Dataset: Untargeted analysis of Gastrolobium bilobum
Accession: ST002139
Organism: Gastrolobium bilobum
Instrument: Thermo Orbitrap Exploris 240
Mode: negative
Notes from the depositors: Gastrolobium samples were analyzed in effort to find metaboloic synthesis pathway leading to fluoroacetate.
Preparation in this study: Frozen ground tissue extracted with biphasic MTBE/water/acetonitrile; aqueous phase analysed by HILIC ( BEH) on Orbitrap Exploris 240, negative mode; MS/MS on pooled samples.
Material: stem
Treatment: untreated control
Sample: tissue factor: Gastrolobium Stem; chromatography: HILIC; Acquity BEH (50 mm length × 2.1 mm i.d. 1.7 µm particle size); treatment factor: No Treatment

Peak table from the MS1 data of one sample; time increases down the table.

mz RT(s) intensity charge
381.101 111 1.8e5 -
330.104 111 1.1e5 -
174.077 111 9.7e4 -
305.082 111 7.9e4 -
299.089 111 7.6e4 -
423.091 111 1.3e5 -
220.960 111 7.8e4 -
248.887 111 7.4e4 -
295.103 111 7.2e4 -
409.096 111 1.0e5 -
401.109 111 7.4e4 -
218.963 111 5.4e5 -
325.093 111 1.7e5 -
331.080 111 1.2e5 -
59.014 111 9.7e4 -
316.875 111 8.6e4 -
172.958 111 4.9e5 -
329.088 111 3.6e5 1
75.009 111 3.3e5 -
341.109 111 3.0e5 -
375.093 111 2.2e5 -
397.075 111 1.0e5 -
358.099 111 9.4e4 -
219.963 111 6.1e4 -
286.951 111 1.1e5 -
174.955 111 9.7e4 -
365.064 111 7.8e4 -
159.869 111 5.2e4 -
165.056 111 1.8e5 -
273.038 111 1.4e5 -
147.045 111 1.2e5 -
463.109 111 1.1e5 -
234.761 111 7.9e4 -
409.013 111 6.4e4 -
215.039 111 5.9e4 -
341.026 111 5.7e4 -
240.871 111 5.3e4 -
146.923 111 4.6e4 -
244.985 112 1.7e5 -
88.004 112 5.6e4 -
540.821 112 5.4e4 -
125.900 112 5.4e4 -
236.759 112 5.3e4 -
383.060 112 3.2e5 -
495.136 112 9.9e4 -
295.053 112 6.6e4 -
154.947 112 5.6e4 -
162.978 112 5.3e4 -
278.930 112 4.5e4 -
255.072 112 1.4e5 -
451.047 112 1.0e5 -
230.766 112 6.7e4 -
400.050 112 6.3e4 -
332.922 112 2.3e5 -
238.932 112 1.1e5 -
326.903 112 4.7e5 -
230.970 112 6.5e4 -
144.977 112 2.8e5 -
226.801 112 1.3e5 -
520.910 112 7.3e4 -
472.833 112 6.6e4 -
468.897 113 1.1e5 -
478.852 113 8.2e4 -
328.045 113 5.4e4 -
164.929 113 5.3e4 -
80.002 113 5.2e4 -
317.951 113 4.8e4 -
258.916 113 3.8e5 -
197.963 113 1.5e5 -
306.919 113 1.1e5 -
344.049 113 6.3e4 -
104.954 113 6.3e4 -
96.970 113 5.4e4 -
394.891 113 4.6e5 1
164.957 113 8.2e4 -
384.862 113 7.5e4 -
367.906 113 6.1e4 -
242.943 113 5.0e4 -
180.973 113 5.5e5 -
385.114 113 2.4e5 1
530.866 113 8.1e4 -
254.926 113 5.1e4 -
392.896 113 4.8e4 -
384.936 113 2.9e5 -
400.909 113 1.6e5 -
123.902 113 1.1e5 -
536.884 113 5.7e4 -
328.904 113 5.4e4 -
543.033 113 5.2e4 -
327.906 113 4.5e4 -
343.046 113 5.0e5 -
452.923 113 1.9e5 -
462.878 113 1.7e5 -
219.015 113 9.8e4 -
174.956 113 8.3e4 -
157.062 113 7.2e4 -
178.815 113 5.0e4 -
99.009 113 5.0e4 -
68.996 113 2.6e5 -
146.035 113 7.2e4 -
